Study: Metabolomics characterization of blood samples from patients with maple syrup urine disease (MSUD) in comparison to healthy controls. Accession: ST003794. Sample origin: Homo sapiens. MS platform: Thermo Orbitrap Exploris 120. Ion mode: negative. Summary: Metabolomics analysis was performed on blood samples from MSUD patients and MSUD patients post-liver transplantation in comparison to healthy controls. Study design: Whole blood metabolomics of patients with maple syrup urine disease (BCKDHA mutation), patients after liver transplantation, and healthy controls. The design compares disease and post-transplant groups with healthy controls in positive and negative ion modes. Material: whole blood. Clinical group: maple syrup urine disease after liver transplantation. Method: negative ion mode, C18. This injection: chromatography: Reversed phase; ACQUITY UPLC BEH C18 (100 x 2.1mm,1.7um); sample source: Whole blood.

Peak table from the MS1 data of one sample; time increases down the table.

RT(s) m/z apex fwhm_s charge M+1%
158 598.5037 9.5e4 7 - -
158 787.4764 8.3e4 5 - -
158 902.5401 5.5e5 7 1 43
158 606.3779 3.3e5 4 - -
158 347.2803 2.1e5 4 - -
158 891.5793 2.0e5 7 - -
158 774.4935 8.9e4 8 - -
158 497.1675 6.8e4 1 - -
158 395.3532 6.6e4 2 - -
158 96.0203 6.3e4 3 - -
158 813.5121 5.6e5 18 - -
158 522.4246 2.7e5 8 - -
158 594.3779 1.8e5 4 - -
158 505.3325 1.3e5 4 - -
158 580.3624 9.0e4 2 - -
158 417.3222 8.2e4 1 - -
158 678.6040 7.4e4 10 - -
158 808.4774 7.0e4 4 - -
158 713.4959 6.9e4 3 - -
159 872.4931 4.2e5 9 - -
159 846.5502 3.4e5 6 1 42
159 66.1663 3.2e5 7 - -
159 933.5347 1.8e5 9 1 59
159 584.4167 1.6e5 9 - -
159 66.2778 1.2e5 6 - -
159 370.2963 1.1e5 4 - -
159 635.0734 1.0e5 3 - -
159 646.4093 1.0e5 4 - -
159 421.3689 9.9e4 4 - -
159 508.3498 7.6e4 8 - -
159 116.0717 6.1e4 3 - -
159 451.3794 2.6e5 8 1 32
159 695.4195 2.0e5 6 1 57
159 882.5138 1.8e5 11 - -
159 547.4371 1.4e5 14 - -
159 617.4764 1.1e5 6 - -
159 801.5121 9.2e4 8 - -
159 668.3933 8.8e4 6 - -
159 916.5914 6.5e4 2 - -
159 612.3672 6.2e4 3 - -
159 890.5756 4.1e5 7 - -
159 788.5054 3.4e5 10 - -
159 439.3066 1.2e5 3 - -
159 435.2958 6.8e4 2 - -
159 824.5085 6.6e4 8 - -
159 703.4557 5.0e5 7 1 45
159 441.3950 3.8e5 4 1 34
159 333.2801 2.1e5 5 - -
159 874.5440 1.3e5 15 - -
159 660.4962 1.0e5 7 - -
159 329.2698 9.9e4 4 - -
159 640.4795 8.3e4 4 - -
159 341.1962 7.7e4 4 - -
159 870.6215 7.2e4 6 - -
159 935.5463 7.1e4 6 - -
159 931.5188 5.8e4 2 - -
160 295.2643 4.8e5 7 - -
160 359.2955 2.3e5 3 - -
160 156.9447 6.0e4 4 - -
160 530.3253 6.9e4 4 - -
160 504.3906 1.5e5 3 - -
160 883.5171 9.9e4 12 - -
160 173.0819 6.4e4 2 - -
160 381.2286 6.4e4 2 - -
160 393.2942 5.9e4 4 - -
161 800.5088 1.5e5 13 - -
161 861.5012 9.1e4 3 1 70
161 768.5033 7.2e4 4 - -
161 177.9682 7.1e4 12 - -
161 476.3465 7.0e4 4 - -
161 722.4614 6.3e4 2 - -
161 580.3394 7.2e5 4 1 40
161 544.3410 1.8e5 6 1 41
161 409.3688 1.1e5 6 - -
161 622.4090 1.1e5 4 - -
161 608.3571 6.9e4 1 - -
161 441.2500 6.6e4 2 - -
161 859.5170 7.7e5 13 - -
161 479.3744 2.8e5 4 1 34
161 427.3794 1.5e5 3 - -
161 634.4091 1.1e5 3 - -
161 577.3738 8.2e4 4 - -
161 492.3622 7.4e4 9 - -
161 620.3570 7.4e4 2 - -
161 861.5321 2.1e5 7 - -
161 821.5665 1.9e5 12 - -
161 452.3829 7.3e4 6 - -
161 520.4089 6.3e4 5 - -
161 196.0252 5.9e4 4 - -
162 794.5476 8.5e4 11 - -
162 507.3714 6.0e4 5 - -
162 821.6008 2.1e5 12 - -
162 313.0786 1.3e5 5 - -
162 819.4887 6.1e4 4 - -
162 729.4717 1.5e5 10 - -
162 567.3536 9.4e4 3 - -
162 590.3830 4.6e5 3 - -
162 884.5293 2.7e5 15 - -
162 523.4373 2.1e5 12 - -
162 202.0384 1.5e5 15 - -
162 721.5011 1.5e5 9 - -
162 91.0667 1.3e5 12 - -
162 875.5465 7.6e4 11 - -
162 562.3516 6.9e4 6 - -
163 860.5269 4.7e5 11 - -
163 90.9552 3.3e5 11 - -
163 747.5171 1.8e5 12 - -
163 92.7260 1.5e5 7 - -
163 165.0408 1.3e5 5 - -
163 822.5696 1.1e5 14 - -
163 92.8375 6.5e4 6 - -
163 856.4978 4.2e5 15 - -
163 806.5824 2.0e5 11 - -
163 296.2677 1.2e5 7 - -
163 900.5949 1.9e5 14 - -
163 524.4404 1.0e5 9 - -
163 576.3672 1.0e5 8 - -
163 775.5626 8.7e4 3 - -
163 427.3001 8.4e4 4 - -
163 223.0284 7.1e4 9 - -
163 828.5753 6.0e4 2 - -
163 122.0234 5.8e4 4 - -
164 370.2786 2.3e5 4 - -
164 720.4978 2.8e5 10 - -
164 413.3062 2.5e5 4 1 34
164 473.3273 1.4e5 4 - -
164 129.0557 6.0e4 3 - -
164 901.5983 1.0e5 11 - -
164 736.4768 7.5e4 4 - -
164 713.4958 6.2e4 4 - -
164 449.3124 1.3e5 55 - -
164 773.5450 8.3e4 3 - -
164 407.3009 8.3e4 57 - -
164 795.5505 7.2e4 8 - -
164 173.0819 6.6e4 5 - -
164 312.8230 6.6e4 7 - -
164 705.6231 6.5e4 2 - -
164 114.9363 6.5e4 6 - -
165 439.3795 1.0e5 11 - -
165 393.3739 8.4e4 11 - -
165 771.4814 7.7e4 14 - -
165 386.3276 7.7e4 3 - -
165 495.3692 7.4e4 3 - -
165 768.4824 2.5e5 14 1 45
165 491.3596 2.3e5 32 - -
165 568.3986 2.0e5 4 1 32
165 133.0314 1.0e5 12 - -
165 708.4976 7.7e4 4 - -
165 914.5755 7.2e4 3 - -
165 599.3830 5.9e4 3 - -
165 591.3881 1.4e5 6 - -
165 369.3010 1.2e5 5 - -
165 839.5272 1.4e5 18 - -
165 932.5869 1.3e5 8 1 53
165 397.3323 1.1e5 4 - -
165 476.3465 8.7e4 3 - -
165 527.4318 7.5e4 7 - -
165 778.5572 6.3e4 2 - -
166 618.4142 3.0e5 4 - -
166 779.5803 2.7e5 15 - -
166 94.2857 1.7e5 5 - -
166 727.4558 9.5e4 7 - -
166 529.4264 9.2e4 7 - -
166 638.4642 6.0e4 3 - -
166 851.5753 1.6e5 6 - -
166 761.5451 9.0e4 3 - -
166 580.4944 8.7e4 2 - -
166 820.5130 6.1e4 5 - -
166 672.4692 3.4e5 8 - -
166 860.5648 1.5e5 10 - -
166 623.3762 1.2e5 3 - -
166 571.4694 1.0e5 3 - -
166 756.4824 9.9e4 12 - -
166 415.3217 8.8e4 4 - -
166 828.5393 8.4e4 12 - -
166 892.6813 6.4e4 2 - -
166 466.3303 4.7e5 4 - -
166 619.4178 1.0e5 5 - -
166 478.3620 7.3e4 5 - -
167 835.5542 2.5e5 7 - -
167 697.4813 2.2e5 8 - -
167 497.1675 7.4e4 7 - -
167 827.5267 7.2e4 2 - -
167 463.3282 5.7e5 68 - -
167 575.4683 4.8e5 13 - -
167 892.5912 1.4e5 8 - -
167 597.4850 1.3e5 4 - -
167 80.0016 8.3e4 11 - -
167 634.3726 7.5e4 5 - -
167 838.5237 2.9e5 13 - -
167 128.0353 1.7e5 12 - -
167 494.3570 1.4e5 4 - -
167 729.6256 1.2e5 4 - -
167 615.5390 9.3e4 3 - -
167 477.3951 9.0e4 18 - -
167 630.4140 8.9e4 4 - -
167 856.5700 7.5e4 3 - -
167 171.0663 6.2e4 1 - -
168 629.5548 3.0e5 4 1 40
168 622.3728 2.4e5 4 - -
